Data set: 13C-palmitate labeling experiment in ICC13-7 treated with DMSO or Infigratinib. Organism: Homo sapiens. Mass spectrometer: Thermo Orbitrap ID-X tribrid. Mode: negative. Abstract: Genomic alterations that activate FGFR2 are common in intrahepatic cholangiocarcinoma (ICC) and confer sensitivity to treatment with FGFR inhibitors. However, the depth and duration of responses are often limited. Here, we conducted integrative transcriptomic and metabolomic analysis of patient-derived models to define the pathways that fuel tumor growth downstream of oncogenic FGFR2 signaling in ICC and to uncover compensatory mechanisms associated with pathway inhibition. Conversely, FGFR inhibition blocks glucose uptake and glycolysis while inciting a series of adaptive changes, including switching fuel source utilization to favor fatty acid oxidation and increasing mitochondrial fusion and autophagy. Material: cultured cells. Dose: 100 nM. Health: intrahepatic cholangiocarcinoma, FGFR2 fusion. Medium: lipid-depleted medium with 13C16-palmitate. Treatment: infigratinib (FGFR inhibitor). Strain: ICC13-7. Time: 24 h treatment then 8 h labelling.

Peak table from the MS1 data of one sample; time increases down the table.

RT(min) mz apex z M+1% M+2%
20.24 105.000 1.8e5 - - -
20.24 144.975 1.2e5 1 3 -
20.25 100.986 5.2e5 - - -
20.25 140.012 1.4e5 - - -
20.30 175.043 2.2e5 - - -
20.30 144.975 1.1e5 - - -
20.33 100.986 5.5e5 - - -
20.33 194.906 2.2e5 - - -
20.33 140.012 1.2e5 - - -
20.34 116.929 2.6e5 - - -
20.34 172.958 2.0e5 - - -
20.37 76.970 7.8e5 - - -
20.39 175.043 5.1e5 1 3 -
20.39 144.975 1.2e5 - - -
20.39 116.928 1.1e5 - - -
20.42 100.986 6.0e5 - - -
20.42 173.104 1.8e5 1 0 -
20.43 175.043 2.2e5 1 6 8
20.43 194.906 1.2e5 - - -
20.46 116.929 2.6e5 - - -
20.48 194.906 2.0e5 - - -
20.51 212.075 8.0e5 - - -
20.51 100.986 6.5e5 - - -
20.52 175.043 5.0e5 - - -
20.52 144.975 2.7e5 - - -
20.52 172.958 1.0e5 - - -
20.52 122.968 9.2e4 - - -
20.55 100.986 7.9e5 - - -
20.55 76.970 7.5e5 - - -
20.55 90.971 3.0e5 - - -
20.55 173.104 1.7e5 - - -
20.55 89.024 1.2e5 - - -
20.55 166.957 1.2e5 - - -
20.57 100.986 2.2e5 - - -
20.57 172.958 1.5e5 - - -
20.57 156.943 1.2e5 - - -
20.60 100.986 1.2e6 - - -
20.60 166.957 2.5e5 - - -
20.60 188.939 2.0e5 - - -
20.60 162.960 2.0e5 - - -
20.60 122.968 1.8e5 - - -
20.61 122.967 3.2e5 - - -
20.65 94.981 1.6e6 - - -
20.65 122.968 5.2e5 - - -
20.65 228.932 5.1e5 - - -
20.65 144.975 4.3e5 1 0 -
20.65 294.903 1.6e5 - - -
20.65 156.943 1.3e5 1 2 16
20.66 175.043 3.5e5 - - -
20.69 166.957 1.6e6 1 2 -
20.69 122.968 1.3e6 - - -
20.69 184.968 3.1e5 - - -
20.69 156.943 1.1e5 1 2 21
20.70 100.986 4.3e5 - - -
20.73 144.975 1.7e6 - - -
20.73 105.000 1.5e5 - - -
20.75 122.967 1.3e6 1 2 -
20.75 162.960 5.9e5 - - -
20.79 122.967 1.6e6 1 2 -
20.79 162.960 7.8e5 - - -
20.79 144.975 1.7e5 - - -
20.82 184.968 7.8e5 - - -
20.82 134.973 1.3e5 - - -
20.82 355.873 1.1e5 - - -
20.83 162.960 8.4e5 - - -
20.86 134.973 1.4e5 - - -
20.86 473.859 9.7e4 - - -
20.90 272.922 1.0e6 - - -
20.90 134.973 1.6e5 - - -
20.90 100.002 1.5e5 - - -
20.91 165.973 2.4e5 - - -
20.94 268.924 4.9e5 - - -
20.94 162.959 2.5e5 1 5 26
20.94 156.955 1.4e5 - - -
20.94 295.907 1.4e5 - - -
20.95 162.960 1.0e6 - - -
20.95 116.960 1.7e5 1 0 -
20.95 160.949 1.0e5 1 8 10
20.98 140.978 2.9e5 - - -
20.98 100.002 1.9e5 - - -
20.98 138.942 1.2e5 - - -
20.98 515.850 1.1e5 - - -
20.98 348.888 1.1e5 - - -
20.98 368.384 1.0e5 - - -
20.99 162.960 1.1e6 - - -
20.99 100.986 1.1e6 1 7 6
20.99 166.957 8.5e5 1 1 -
20.99 144.975 7.4e5 1 14 -
20.99 134.973 1.7e5 - - -
21.02 184.968 8.7e5 - - -
21.02 336.895 4.7e5 - - -
21.02 100.002 2.4e5 - - -
21.02 353.888 1.1e5 - - -
21.03 162.960 9.2e5 - - -
21.03 144.976 3.5e5 - - -
21.06 165.973 3.2e5 - - -
21.06 161.976 1.4e5 - - -
21.07 166.958 5.0e5 - - -
21.07 100.002 3.5e5 - - -
21.07 175.043 1.6e5 - - -
21.07 116.960 8.9e4 - - -
21.10 160.949 2.5e5 1 6 5
21.10 473.859 1.2e5 - - -
21.11 134.973 1.7e5 - - -
21.11 178.934 1.4e5 - - -
21.13 143.991 9.0e4 - - -
21.15 100.986 1.1e6 - - -
21.15 162.960 1.0e6 - - -
21.15 166.957 8.9e5 1 0 -
21.15 134.973 8.4e4 - - -
21.17 165.973 4.1e5 - - -
21.17 175.043 1.6e5 1 10 -
21.17 80.012 9.6e4 - - -
21.17 190.944 8.4e4 - - -
21.19 166.958 6.9e5 1 0 -
21.19 165.973 2.3e5 - - -
21.19 134.973 8.3e4 - - -
21.21 165.973 4.0e5 - - -
21.21 116.960 3.9e5 1 0 -
21.21 140.978 2.8e5 - - -
21.22 100.986 1.3e6 1 1 -
21.22 144.975 8.9e5 1 1 -
21.22 188.939 8.5e5 - - -
21.22 100.002 4.8e5 1 3 -
21.22 143.991 1.1e5 - - -
21.22 160.949 1.0e5 - - -
21.25 178.934 1.9e5 - - -
21.25 439.855 1.1e5 - - -
21.25 206.911 9.7e4 - - -
21.26 162.960 9.4e5 - - -
21.26 166.957 5.0e5 - - -
21.26 100.002 1.2e5 - - -
21.29 397.864 1.8e5 - - -
21.29 500.824 1.7e5 - - -
21.29 302.891 1.2e5 - - -
21.30 165.973 4.4e5 - - -
21.30 160.949 4.2e5 1 2 1
21.30 116.960 3.8e5 1 0 7
21.30 134.973 1.7e5 - - -
21.30 143.991 1.6e5 - - -
21.30 175.043 1.3e5 - - -
21.33 204.913 1.3e6 1 2 1
21.33 244.906 9.9e5 - - -
21.33 355.873 8.2e5 - - -
21.33 416.842 5.9e5 - - -
21.33 76.970 5.8e5 - - -
21.33 350.870 5.1e5 1 5 9
21.33 408.855 4.9e5 - - -
21.33 375.869 3.5e5 - - -
21.33 182.931 3.1e5 - - -
21.33 138.942 2.7e5 - - -
21.33 522.806 2.0e5 - - -
21.33 628.770 2.0e5 - - -
21.33 372.878 1.3e5 - - -
21.33 394.860 1.2e5 - - -
21.33 428.864 1.1e5 - - -
21.33 287.912 9.4e4 - - -
21.33 356.374 8.8e4 - - -
21.34 162.960 8.6e5 1 1 -
21.34 144.976 3.6e5 - - -
21.36 310.878 7.5e5 - - -
21.36 116.960 3.3e5 - - -
21.36 140.978 2.8e5 - - -
21.36 456.834 2.1e5 - - -
21.36 288.896 2.0e5 - - -
21.36 363.860 1.6e5 - - -
21.36 178.934 1.5e5 - - -
21.38 144.975 1.5e6 - - -
21.38 100.002 5.2e5 - - -
21.38 165.973 3.6e5 - - -
21.38 138.942 2.7e5 - - -
21.38 116.960 2.5e5 - - -
21.38 160.950 1.5e5 - - -
21.40 134.973 1.7e5 - - -
21.40 143.991 1.5e5 - - -
21.40 562.798 1.2e5 - - -
21.40 156.955 1.0e5 - - -
21.42 162.960 9.1e5 - - -
21.44 100.002 5.2e5 1 2 -
21.45 165.973 4.8e5 - - -
21.45 160.949 3.3e5 - - -
21.45 116.960 3.0e5 1 0 -
21.48 178.934 1.3e5 - - -
21.48 386.873 1.1e5 - - -
21.49 162.960 9.4e5 1 2 -
21.49 116.960 1.1e5 1 1 13
21.52 182.931 2.1e5 - - -
21.52 397.864 1.5e5 - - -
21.52 156.955 8.6e4 - - -
21.53 166.958 1.7e6 - - -
21.53 165.973 4.6e5 - - -
21.53 116.960 2.2e5 - - -
21.53 143.991 1.8e5 - - -
21.53 138.941 1.7e5 - - -
21.56 100.002 6.0e5 - - -
21.56 161.976 2.5e5 - - -
21.56 134.973 1.6e5 - - -
21.56 483.866 1.5e5 - - -
21.56 356.399 1.1e5 - - -
21.56 355.920 8.9e4 - - -
21.57 162.960 9.4e5 - - -
21.57 165.974 2.6e5 - - -
21.59 165.973 5.2e5 1 3 -
21.59 96.988 1.7e5 - - -
21.59 295.907 1.4e5 - - -
21.59 178.934 8.5e4 - - -
21.61 144.975 1.5e6 1 9 -
21.61 188.939 1.4e6 1 7 -
21.61 100.002 2.5e5 1 7 -
21.61 175.043 1.3e5 1 9 -
21.63 76.970 5.7e5 - - -
21.63 166.958 2.7e5 - - -
21.63 183.984 1.6e5 - - -
21.63 156.955 9.4e4 - - -
21.65 162.960 1.0e6 - - -
21.65 165.974 2.7e5 1 6 -
21.67 205.966 8.4e5 - - -
21.67 165.973 5.4e5 1 2 -
21.67 161.976 2.7e5 - - -
21.67 579.810 1.1e5 - - -
21.67 336.403 8.5e4 - - -
21.68 162.960 1.3e6 1 1 1
21.71 311.930 5.5e5 - - -
21.71 377.902 3.4e5 - - -
21.71 417.894 1.8e5 - - -
21.71 718.760 1.5e5 - - -
21.71 367.895 1.4e5 - - -
21.72 162.960 1.0e6 1 1 -
21.72 100.986 7.9e5 - - -
21.72 188.940 4.9e5 - - -
21.75 401.370 1.9e5 - - -
21.75 311.897 1.4e5 - - -
21.75 294.908 9.6e4 - - -
21.75 685.774 8.2e4 - - -
21.76 165.973 5.0e5 - - -
21.76 134.973 1.6e5 - - -
21.76 175.043 1.5e5 - - -
21.78 440.860 1.0e6 - - -
21.78 389.877 5.9e5 - - -
21.78 546.824 3.1e5 - - -
21.78 526.841 1.4e5 - - -
21.80 162.960 9.9e5 - - -
21.80 100.985 6.7e5 - - -
21.80 188.940 4.0e5 - - -
21.80 165.973 2.6e5 - - -
21.82 506.832 9.7e5 - - -
21.82 336.895 5.9e5 - - -
21.82 431.868 3.3e5 - - -
21.82 348.387 2.4e5 2 60 -
21.82 230.936 1.2e5 - - -
21.82 568.832 1.1e5 - - -
21.82 495.841 9.1e4 - - -
21.84 165.973 4.8e5 - - -
21.84 156.955 9.6e4 - - -
21.86 559.814 1.7e5 - - -
21.86 420.877 1.7e5 - - -
21.86 473.859 1.7e5 - - -
21.86 453.850 1.5e5 - - -
21.86 353.888 1.5e5 - - -
21.86 515.850 1.3e5 - - -
21.86 250.940 1.3e5 - - -
21.86 579.823 1.1e5 - - -
21.86 364.879 1.1e5 - - -
21.86 400.876 9.8e4 - - -
21.86 100.987 9.0e4 - - -
21.87 162.960 9.9e5 1 1 -
21.87 100.985 6.1e5 1 15 -
21.87 165.973 2.5e5 - - -
21.90 94.981 1.6e6 - - -
21.90 271.938 8.2e5 - - -
21.90 612.796 8.0e5 - - -
21.90 484.850 5.5e5 - - -
21.90 140.978 3.0e5 - - -
21.90 824.724 2.8e5 1 11 -
21.90 590.814 1.0e5 - - -
21.90 296.908 9.2e4 - - -
21.91 100.002 5.8e5 1 2 -
21.91 165.973 5.6e5 - - -
21.94 184.968 9.2e5 - - -
21.94 314.900 2.4e5 - - -
21.94 96.988 1.9e5 - - -
21.94 401.871 1.5e5 - - -
21.94 295.405 1.5e5 - - -
21.94 409.886 1.1e5 - - -
21.94 156.955 9.2e4 - - -
21.95 162.960 9.9e5 1 1 -
21.98 378.886 5.4e5 - - -
21.98 368.384 1.7e5 - - -
21.99 188.939 1.6e6 1 9 -
21.99 165.973 4.0e5 - - -
21.99 134.973 1.5e5 - - -
22.01 356.904 4.3e5 - - -
22.01 312.914 2.8e5 - - -
22.01 367.895 1.5e5 - - -
22.01 401.370 1.5e5 1 11 -
22.03 162.960 1.0e6 - - -
22.03 100.985 6.1e5 1 2 9
22.03 143.991 1.1e5 - - -
22.05 206.950 3.2e5 - - -
22.05 325.904 2.3e5 - - -
22.07 165.973 5.0e5 1 5 -
22.07 100.002 4.7e5 1 3 -
22.07 134.973 1.5e5 - - -
22.07 175.043 1.4e5 - - -
22.07 138.942 9.4e4 - - -
22.09 268.924 5.1e5 - - -
22.09 440.886 2.4e5 - - -
22.09 420.877 1.8e5 - - -
22.09 462.868 1.6e5 - - -
22.09 156.955 1.2e5 - - -
22.09 515.850 1.2e5 - - -
22.09 665.778 1.0e5 - - -
22.09 190.944 8.4e4 - - -
22.13 229.935 1.7e5 - - -
22.13 156.955 1.0e5 - - -
22.14 165.973 3.6e5 - - -
22.14 143.991 9.6e4 - - -
22.17 134.973 1.8e5 - - -
22.17 105.000 9.2e4 - - -
22.18 162.960 9.5e5 1 8 -
22.18 165.973 4.1e5 1 2 -
22.21 178.934 1.4e5 - - -
22.21 367.895 9.7e4 - - -
22.21 294.907 8.5e4 - - -
22.22 166.958 7.4e5 - - -
22.22 165.973 2.4e5 1 3 -
22.25 76.970 5.7e5 - - -
22.25 100.002 3.5e5 - - -
22.25 515.850 8.6e4 - - -
22.25 386.873 8.5e4 - - -
22.26 162.960 1.1e6 - - -
22.26 144.975 7.6e5 - - -
22.26 100.002 1.4e5 - - -
22.26 134.973 9.1e4 - - -
22.28 138.941 2.4e5 - - -
22.28 160.949 2.3e5 - - -
22.30 162.960 1.0e6 1 6 -
22.30 100.002 3.0e5 1 5 -
22.30 165.973 3.0e5 1 0 -
22.30 138.942 1.2e5 - - -
22.32 408.855 4.4e5 1 6 -
22.32 116.960 3.6e5 - - -
22.32 140.978 2.1e5 - - -
22.32 397.864 1.6e5 - - -
22.32 134.973 1.5e5 - - -
22.32 302.891 1.0e5 - - -
22.32 439.855 9.7e4 - - -
22.34 166.958 8.4e5 1 2 -
22.34 144.975 7.2e5 1 11 6
22.34 165.974 1.8e5 1 0 -
22.36 355.873 7.5e5 1 6 -
22.36 138.942 4.0e5 - - -
22.36 116.960 4.0e5 - - -
22.36 375.869 3.1e5 - - -
22.36 140.978 2.3e5 - - -
22.36 178.934 2.3e5 - - -
22.36 628.770 1.9e5 - - -
22.36 562.798 1.3e5 - - -
22.36 156.955 1.0e5 - - -
22.36 161.976 8.5e4 - - -
22.37 162.960 9.0e5 - - -
22.37 144.975 3.4e5 1 3 -
22.37 188.939 3.3e5 - - -
22.37 160.950 9.8e4 - - -
22.40 456.834 2.7e5 - - -
22.40 522.806 2.5e5 - - -
22.40 140.978 2.3e5 - - -
22.41 162.960 9.0e5 1 1 -
22.44 138.942 6.4e5 1 2 8
22.45 116.960 7.9e5 - - -
22.45 160.949 5.9e5 1 0 2
22.45 134.973 1.6e5 - - -
22.48 416.842 8.2e5 1 3 -
22.48 178.934 4.0e5 - - -
22.48 363.860 2.2e5 - - -
22.48 500.824 2.0e5 1 7 -
22.49 116.960 2.9e5 - - -
22.52 116.960 8.9e5 - - -
22.52 350.870 6.7e5 - - -
22.52 394.860 1.6e5 - - -
22.52 246.904 1.3e5 - - -
22.52 424.829 9.5e4 1 21 -
22.53 122.967 1.5e6 1 0 -
22.53 162.960 6.1e5 - - -
22.53 188.939 1.4e5 - - -
22.56 310.878 1.3e6 - - -
22.56 116.960 1.1e6 1 1 6
22.56 138.942 8.9e5 1 1 -
22.56 178.934 6.1e5 - - -
22.56 100.002 1.3e5 - - -
22.56 105.000 1.2e5 - - -
22.56 266.914 1.1e5 - - -
22.56 456.860 1.1e5 - - -
22.57 175.043 2.3e5 - - -
22.57 134.973 1.2e5 - - -
22.60 116.960 1.4e6 1 1 5
22.60 138.942 1.1e6 1 1 7
22.60 160.949 1.0e6 - - -
22.60 288.896 4.7e5 - - -
22.60 72.970 2.0e5 - - -
